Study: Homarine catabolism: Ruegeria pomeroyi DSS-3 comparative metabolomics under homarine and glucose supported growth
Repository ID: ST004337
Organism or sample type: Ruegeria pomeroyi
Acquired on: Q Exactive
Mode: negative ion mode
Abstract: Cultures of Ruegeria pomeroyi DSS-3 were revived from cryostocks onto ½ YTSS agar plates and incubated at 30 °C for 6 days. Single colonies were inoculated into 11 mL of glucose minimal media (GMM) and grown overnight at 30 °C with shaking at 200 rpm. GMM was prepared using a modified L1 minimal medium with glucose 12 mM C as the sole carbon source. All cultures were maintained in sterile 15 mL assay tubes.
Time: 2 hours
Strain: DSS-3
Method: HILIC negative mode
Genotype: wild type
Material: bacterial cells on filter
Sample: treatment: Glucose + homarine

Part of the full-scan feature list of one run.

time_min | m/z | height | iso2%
8.56 | 102.0548 | 1.8e5 | -
8.56 | 96.9836 | 1.7e5 | -
8.56 | 408.8384 | 1.3e5 | -
8.56 | 168.0493 | 6.7e4 | -
8.56 | 256.0857 | 5.1e4 | -
8.58 | 151.0252 | 1.9e5 | -
8.58 | 116.9274 | 1.5e5 | -
8.58 | 242.0781 | 8.0e4 | -
8.58 | 134.9720 | 4.8e4 | -
8.59 | 194.9053 | 1.3e5 | -
8.59 | 235.9532 | 1.2e5 | -
8.59 | 214.0811 | 1.1e5 | -
8.59 | 313.9311 | 9.3e4 | -
8.59 | 293.8912 | 4.8e4 | -
8.59 | 332.8841 | 3.6e4 | -
8.61 | 173.9567 | 3.5e5 | -
8.61 | 292.8915 | 2.1e5 | -
8.61 | 194.9393 | 1.9e5 | -
8.61 | 233.9239 | 1.1e5 | -
8.61 | 311.9016 | 6.5e4 | -
8.61 | 234.9213 | 6.4e4 | -
8.61 | 115.0025 | 4.8e4 | -
8.61 | 221.1543 | 3.7e4 | -
8.62 | 128.0091 | 2.8e5 | -
8.62 | 174.9539 | 2.4e5 | -
8.62 | 155.9460 | 1.3e5 | -
8.62 | 61.0164 | 9.3e4 | -
8.62 | 156.9432 | 9.1e4 | -
8.62 | 239.1399 | 5.4e4 | -
8.62 | 234.9322 | 5.3e4 | -
8.62 | 146.0350 | 4.1e4 | -
8.62 | 164.0344 | 3.9e4 | -
8.62 | 122.9664 | 3.8e4 | -
8.64 | 310.9021 | 2.8e5 | -
8.64 | 218.9630 | 4.5e4 | -
8.64 | 152.0345 | 3.4e4 | -
8.65 | 116.0705 | 2.0e5 | -
8.65 | 66.0085 | 1.2e5 | -
8.65 | 370.8687 | 9.4e4 | -
8.65 | 134.0714 | 6.8e4 | -
8.65 | 72.9918 | 4.9e4 | -
8.67 | 175.0207 | 6.6e4 | -
8.68 | 174.9612 | 5.3e4 | -
8.68 | 108.9951 | 4.8e4 | -
8.68 | 312.8991 | 4.0e4 | -
8.70 | 110.0347 | 1.3e5 | -
8.70 | 334.1256 | 5.3e4 | -
8.70 | 133.0396 | 4.9e4 | -
8.70 | 139.0503 | 3.8e4 | -
8.72 | 210.9976 | 6.5e4 | -
8.72 | 89.0132 | 3.4e4 | -
8.73 | 364.8892 | 1.5e5 | -
8.73 | 123.9009 | 5.1e4 | -
8.75 | 136.0119 | 1.1e5 | -
8.75 | 289.9085 | 5.5e4 | -
8.75 | 230.9162 | 4.5e4 | -
8.75 | 290.9060 | 4.1e4 | -
8.76 | 268.9014 | 6.9e4 | -
8.76 | 146.0238 | 4.3e4 | -
8.76 | 183.0669 | 4.3e4 | -
8.78 | 92.0242 | 3.5e5 | -
8.78 | 82.0398 | 3.4e5 | -
8.78 | 163.0616 | 2.6e5 | -
8.78 | 110.0348 | 2.2e5 | -
8.78 | 66.0085 | 2.0e5 | -
8.78 | 133.0509 | 2.0e5 | -
8.78 | 124.1208 | 1.6e5 | -
8.78 | 138.0662 | 1.5e5 | -
8.78 | 186.0777 | 1.3e5 | -
8.78 | 97.0395 | 1.2e5 | -
8.78 | 162.0665 | 1.1e5 | -
8.78 | 67.0289 | 8.9e4 | -
8.78 | 76.9868 | 7.3e4 | -
8.78 | 366.8863 | 7.2e4 | -
8.78 | 140.0455 | 5.4e4 | -
8.78 | 110.0429 | 4.8e4 | -
8.78 | 204.0885 | 4.3e4 | -
8.78 | 190.0727 | 4.0e4 | -
8.78 | 85.0394 | 3.7e4 | -
8.80 | 287.9115 | 1.7e5 | -
8.80 | 150.0412 | 6.2e4 | -
8.80 | 172.8296 | 5.8e4 | -
8.80 | 304.9336 | 4.7e4 | -
8.81 | 92.9268 | 2.9e5 | -
8.81 | 189.0154 | 3.8e4 | -
8.83 | 177.0774 | 8.4e4 | -
8.83 | 161.0823 | 4.9e4 | -
8.83 | 94.0286 | 3.7e4 | -
8.84 | 170.8324 | 9.8e4 | -
8.84 | 61.0141 | 6.0e4 | -
8.84 | 294.1179 | 4.8e4 | -
8.86 | 213.0735 | 1.3e5 | -
8.86 | 440.1658 | 9.4e4 | -
8.86 | 168.8354 | 7.5e4 | -
8.86 | 173.8280 | 5.7e4 | -
8.86 | 441.1701 | 4.7e4 | -
8.86 | 212.9353 | 3.7e4 | -
8.87 | 131.0353 | 2.9e5 | -
8.87 | 171.0666 | 2.6e5 | -
8.87 | 147.0666 | 2.0e5 | -
8.87 | 96.9589 | 1.7e5 | -
8.87 | 189.0770 | 1.2e5 | -
8.87 | 85.9983 | 1.2e5 | -
8.87 | 173.0822 | 1.1e5 | -
8.87 | 146.0350 | 8.2e4 | -
8.87 | 156.9956 | 7.4e4 | -
8.87 | 119.0239 | 7.1e4 | -
8.87 | 164.0458 | 7.1e4 | -
8.87 | 200.0937 | 6.7e4 | -
8.87 | 100.0392 | 6.6e4 | -
8.87 | 201.0771 | 6.5e4 | -
8.87 | 185.0823 | 6.2e4 | -
8.87 | 152.0456 | 6.0e4 | -
8.87 | 162.0776 | 5.4e4 | -
8.87 | 178.0614 | 5.0e4 | -
8.87 | 135.0553 | 4.8e4 | -
8.87 | 228.0884 | 4.8e4 | -
8.87 | 123.0188 | 4.5e4 | -
8.87 | 179.0565 | 4.1e4 | -
8.87 | 110.0236 | 4.1e4 | -
8.87 | 98.0347 | 4.0e4 | -
8.87 | 156.0559 | 3.9e4 | -
8.87 | 311.1686 | 3.5e4 | -
8.87 | 228.0697 | 3.5e4 | -
8.87 | 92.0323 | 3.5e4 | -
8.89 | 293.1144 | 2.0e5 | -
8.89 | 281.1119 | 5.0e4 | -
8.89 | 71.0126 | 3.5e4 | -
8.90 | 375.6329 | 5.4e4 | -
8.90 | 61.0092 | 3.9e4 | -
8.92 | 214.0805 | 1.1e5 | -
8.92 | 108.0555 | 6.3e4 | -
8.92 | 133.0397 | 6.2e4 | -
8.92 | 119.0603 | 5.5e4 | -
8.92 | 225.0890 | 5.4e4 | -
8.92 | 116.0341 | 5.3e4 | -
8.92 | 164.0821 | 5.0e4 | -
8.92 | 108.0385 | 4.5e4 | -
8.92 | 120.0192 | 3.7e4 | -
8.94 | 260.1333 | 1.1e5 | -
8.94 | 74.9606 | 5.6e4 | -
8.95 | 110.0348 | 1.7e5 | -
8.95 | 69.0082 | 7.5e4 | -
8.95 | 84.0191 | 7.2e4 | -
8.95 | 170.9960 | 6.6e4 | -
8.95 | 281.2487 | 4.1e4 | -
8.97 | 293.1759 | 1.2e5 | -
8.97 | 329.1526 | 5.0e4 | -
8.97 | 107.0370 | 4.4e4 | -
8.97 | 94.0286 | 3.5e4 | -
8.98 | 96.9209 | 1.1e5 | -
8.98 | 164.0344 | 4.6e4 | -
8.98 | 226.8491 | 3.7e4 | -
8.98 | 100.0028 | 3.4e4 | -
9.00 | 136.8906 | 1.3e5 | -
9.00 | 242.1034 | 7.8e4 | -
9.00 | 67.0289 | 5.6e4 | -
9.00 | 273.1011 | 4.0e4 | -
9.00 | 238.1276 | 4.0e4 | -
9.00 | 76.9868 | 3.7e4 | -
9.02 | 328.1686 | 1.2e5 | -
9.02 | 473.2825 | 6.1e4 | -
9.03 | 130.9562 | 3.5e5 | -
9.03 | 188.0922 | 1.3e5 | -
9.03 | 212.9280 | 1.2e5 | -
9.03 | 135.8938 | 6.3e4 | -
9.03 | 235.9532 | 3.4e4 | -
9.05 | 127.0753 | 3.4e4 | -
9.06 | 225.0256 | 1.2e5 | -
9.06 | 61.0267 | 3.9e4 | -
9.08 | 116.0340 | 5.1e4 | -
9.08 | 150.8857 | 4.5e4 | -
9.08 | 330.1658 | 4.0e4 | -
9.08 | 132.8991 | 3.6e4 | -
9.08 | 155.9102 | 3.3e4 | -
9.09 | 88.9868 | 1.1e5 | -
9.09 | 156.0424 | 8.7e4 | -
9.09 | 200.0936 | 6.9e4 | -
9.09 | 152.8828 | 5.7e4 | -
9.09 | 210.0780 | 5.2e4 | -
9.09 | 184.0620 | 5.1e4 | -
9.09 | 174.0665 | 4.0e4 | -
9.11 | 130.9951 | 1.3e5 | -
9.11 | 247.0604 | 3.8e4 | -
9.11 | 179.0342 | 3.4e4 | -
9.13 | 336.8985 | 1.3e5 | -
9.13 | 335.9023 | 3.8e4 | -
9.13 | 290.9057 | 3.5e4 | -
9.14 | 187.0969 | 1.6e5 | -
9.14 | 227.2013 | 4.7e4 | -
9.16 | 61.0160 | 1.0e5 | -
9.16 | 395.1241 | 6.6e4 | -
9.16 | 227.0226 | 5.7e4 | -
9.16 | 281.2484 | 4.1e4 | -
9.17 | 169.0974 | 6.2e4 | -
9.17 | 390.8858 | 5.6e4 | -
9.17 | 304.0157 | 3.4e4 | -
9.17 | 275.9351 | 3.3e4 | -
9.19 | 332.9158 | 3.0e5 | -
9.19 | 311.9121 | 1.1e5 | -
9.19 | 260.9180 | 3.4e4 | -
9.20 | 131.0353 | 1.4e5 | -
9.20 | 223.0285 | 1.2e5 | -
9.20 | 337.8982 | 3.6e4 | -
9.22 | 210.9377 | 5.5e4 | -
9.27 | 134.0349 | 2.4e5 | -
9.27 | 131.0354 | 2.3e5 | -
9.27 | 118.0399 | 1.9e5 | -
9.27 | 122.0348 | 1.4e5 | -
9.27 | 130.9951 | 1.4e5 | -
9.27 | 144.0557 | 1.1e5 | -
9.27 | 172.0620 | 9.5e4 | -
9.27 | 93.0082 | 9.1e4 | -
9.27 | 162.0665 | 9.1e4 | -
9.27 | 133.0397 | 7.9e4 | -
9.27 | 165.0773 | 6.0e4 | -
9.27 | 216.0879 | 5.8e4 | -
9.27 | 164.0457 | 5.7e4 | -
9.27 | 228.0885 | 5.7e4 | -
9.27 | 202.0728 | 5.5e4 | -
9.27 | 162.0776 | 5.0e4 | -
9.27 | 190.0729 | 4.9e4 | -
9.27 | 183.0669 | 4.4e4 | -
9.27 | 156.0558 | 4.4e4 | -
9.27 | 406.9022 | 4.3e4 | -
9.27 | 127.0502 | 4.2e4 | -
9.27 | 138.0299 | 4.2e4 | -
9.27 | 139.0503 | 4.2e4 | -
9.27 | 119.0603 | 4.1e4 | -
9.27 | 116.9274 | 3.8e4 | -
9.27 | 76.9868 | 3.8e4 | -
9.27 | 209.9388 | 3.7e4 | -
9.27 | 120.0192 | 3.4e4 | -
9.28 | 314.9053 | 1.8e5 | -
9.28 | 248.0538 | 1.5e5 | -
9.28 | 61.0167 | 6.6e4 | -
9.28 | 140.0455 | 4.2e4 | -
9.28 | 194.0761 | 3.6e4 | -
9.28 | 102.0185 | 3.5e4 | -
9.31 | 72.9419 | 2.8e5 | -
9.31 | 61.0174 | 5.4e4 | -
9.31 | 160.0618 | 3.9e4 | -
9.31 | 191.0566 | 3.5e4 | -
9.31 | 88.0392 | 3.5e4 | -
9.33 | 112.9844 | 3.0e5 | -
9.34 | 66.0085 | 1.6e5 | -
9.34 | 85.9983 | 1.2e5 | -
9.34 | 72.9918 | 1.1e5 | -
9.34 | 126.0297 | 4.6e4 | -
9.36 | 259.9207 | 4.0e4 | -
9.38 | 114.0549 | 8.3e4 | -
9.38 | 192.0790 | 8.0e4 | -
9.38 | 391.5712 | 4.7e4 | -
9.39 | 318.0610 | 8.3e4 | -
9.39 | 62.9841 | 4.6e4 | -
9.41 | 784.1501 | 9.1e4 | -
9.42 | 81.0446 | 3.1e5 | -
9.42 | 61.0008 | 1.3e5 | -
9.42 | 276.9316 | 8.4e4 | -
9.42 | 121.0988 | 5.5e4 | -
9.42 | 80.0242 | 4.7e4 | -
9.42 | 94.0034 | 4.1e4 | -
9.42 | 67.0289 | 3.5e4 | -
9.45 | 455.0974 | 1.0e5 | -
9.45 | 196.0644 | 9.5e4 | -
9.45 | 282.0844 | 5.4e4 | -
9.45 | 214.0802 | 5.4e4 | -
9.47 | 108.9008 | 8.1e4 | -
9.48 | 180.0658 | 6.3e4 | -
9.48 | 289.1042 | 4.8e4 | -
9.53 | 110.8978 | 6.8e4 | -
9.55 | 117.0181 | 2.3e5 | -
9.55 | 159.0766 | 9.4e4 | -
9.55 | 197.9726 | 7.9e4 | -
9.56 | 193.9785 | 9.7e4 | -
9.58 | 203.1032 | 1.2e5 | -
9.60 | 277.0863 | 2.3e5 | -
9.60 | 61.0167 | 7.6e4 | -
9.61 | 87.9714 | 1.2e5 | -
9.61 | 74.9389 | 1.0e5 | -
9.61 | 89.9684 | 8.5e4 | -
9.61 | 144.9690 | 5.5e4 | -
9.61 | 98.9728 | 5.3e4 | -
9.61 | 250.0488 | 3.6e4 | -
9.63 | 195.9755 | 1.3e5 | -
9.63 | 123.9482 | 4.7e4 | -
9.66 | 88.0028 | 3.5e5 | -
9.67 | 122.0348 | 1.4e5 | -
9.67 | 172.0276 | 6.2e4 | -
9.67 | 292.1152 | 5.1e4 | -
9.67 | 104.0242 | 4.7e4 | -
9.67 | 186.0432 | 3.5e4 | -
9.69 | 140.9748 | 1.5e5 | -
9.70 | 142.9719 | 1.7e5 | -
9.70 | 184.0067 | 1.5e5 | -
9.70 | 154.0170 | 7.4e4 | -
9.74 | 125.9453 | 5.2e4 | -
9.77 | 168.0236 | 1.0e5 | -
9.80 | 210.9377 | 3.9e4 | -
9.81 | 88.0028 | 3.2e5 | -
9.83 | 183.0153 | 4.1e4 | -
9.84 | 128.8910 | 9.6e4 | -
9.84 | 84.9894 | 5.2e4 | -
9.84 | 227.1034 | 4.3e4 | -
9.86 | 182.0313 | 7.6e4 | -
9.86 | 198.9537 | 6.7e4 | -
9.88 | 258.9209 | 2.4e5 | -
9.88 | 329.9225 | 1.8e5 | -
9.88 | 130.9951 | 1.3e5 | -
9.88 | 207.0293 | 9.7e4 | -
9.88 | 185.0215 | 7.2e4 | -
9.88 | 281.0910 | 5.3e4 | -
9.89 | 267.0962 | 5.8e4 | -
9.91 | 134.8640 | 3.1e5 | -
9.91 | 130.8882 | 2.0e5 | 26
9.91 | 136.8620 | 1.6e5 | -
9.91 | 66.0085 | 1.4e5 | -
9.91 | 128.8910 | 1.2e5 | -
9.91 | 144.8687 | 1.1e5 | -
9.91 | 129.0182 | 1.1e5 | -
9.91 | 146.8658 | 1.0e5 | -
9.91 | 126.9025 | 5.3e4 | -
9.91 | 253.0191 | 4.8e4 | -
9.91 | 148.8628 | 4.3e4 | -
9.91 | 225.0891 | 3.6e4 | -
9.91 | 128.8995 | 3.5e4 | -
9.92 | 97.9719 | 7.1e4 | -
9.92 | 383.1145 | 4.7e4 | -
9.94 | 81.0446 | 3.1e5 | -
9.94 | 96.9209 | 1.3e5 | -
9.94 | 257.9246 | 7.9e4 | -
9.95 | 175.0605 | 1.6e5 | -
9.95 | 336.8986 | 1.2e5 | -
9.95 | 313.9083 | 1.0e5 | -
9.95 | 121.0433 | 6.2e4 | -
9.97 | 88.0028 | 3.5e5 | -
9.97 | 130.9951 | 1.5e5 | -
9.97 | 113.0196 | 3.8e4 | -
9.97 | 156.9803 | 3.7e4 | -
9.98 | 215.0323 | 1.6e5 | -
9.98 | 225.0256 | 1.5e5 | -
9.98 | 217.0294 | 7.1e4 | -
9.98 | 165.0397 | 4.6e4 | -
9.98 | 303.0015 | 3.9e4 | -
10.00 | 128.9981 | 2.3e5 | -
10.00 | 177.0429 | 1.8e5 | -
10.00 | 132.9533 | 1.6e5 | -
10.00 | 242.1033 | 6.7e4 | -
10.00 | 112.0140 | 6.4e4 | -
10.00 | 152.8827 | 6.4e4 | -
10.00 | 150.8857 | 6.2e4 | -
10.00 | 61.0140 | 3.8e4 | -
10.00 | 187.0969 | 3.6e4 | -
10.01 | 134.8936 | 2.9e5 | -
10.01 | 167.8358 | 2.7e5 | -
10.01 | 223.0285 | 1.3e5 | -
10.01 | 142.0499 | 1.1e5 | -
10.01 | 330.1305 | 1.1e5 | -
10.01 | 93.0133 | 8.2e4 | -
10.01 | 179.0399 | 7.5e4 | -
10.01 | 199.0043 | 7.5e4 | -
10.01 | 202.0722 | 7.3e4 | -
10.01 | 227.0226 | 7.3e4 | -
10.01 | 116.0705 | 6.6e4 | -
10.01 | 390.8857 | 5.2e4 | -
10.01 | 305.0879 | 5.0e4 | -
10.03 | 200.9999 | 3.0e5 | -
10.03 | 277.0929 | 2.5e5 | -
10.03 | 170.8325 | 1.2e5 | -
10.03 | 212.9279 | 1.1e5 | -
10.03 | 68.9945 | 6.6e4 | -
10.03 | 179.0555 | 4.7e4 | -
10.03 | 329.1526 | 3.7e4 | -
10.06 | 171.8306 | 2.2e5 | -
10.06 | 68.0130 | 2.0e5 | -
10.06 | 168.8354 | 9.5e4 | -
10.06 | 172.8296 | 9.5e4 | -
10.06 | 201.0770 | 4.8e4 | -
10.08 | 287.9115 | 1.4e5 | -
10.08 | 289.9086 | 7.1e4 | -
10.08 | 164.0456 | 4.6e4 | -
10.08 | 227.2013 | 4.4e4 | -
10.08 | 173.8279 | 4.2e4 | -
10.09 | 364.8892 | 2.0e5 | -
10.09 | 268.9015 | 9.1e4 | -
10.09 | 366.8860 | 8.2e4 | -
10.09 | 74.9606 | 5.6e4 | -
10.09 | 290.9058 | 5.4e4 | -
10.09 | 346.8790 | 4.8e4 | -
10.12 | 61.0162 | 1.4e5 | -
10.12 | 129.0182 | 1.4e5 | -
10.14 | 213.0735 | 1.3e5 | -
10.14 | 72.0079 | 5.0e4 | -
10.15 | 82.0479 | 4.7e4 | -
10.15 | 123.9391 | 3.4e4 | -
10.19 | 156.9803 | 6.6e4 | -
10.19 | 61.0267 | 5.2e4 | -
10.19 | 138.9697 | 4.7e4 | -
10.19 | 173.9610 | 4.0e4 | -
10.20 | 82.0398 | 3.5e5 | -
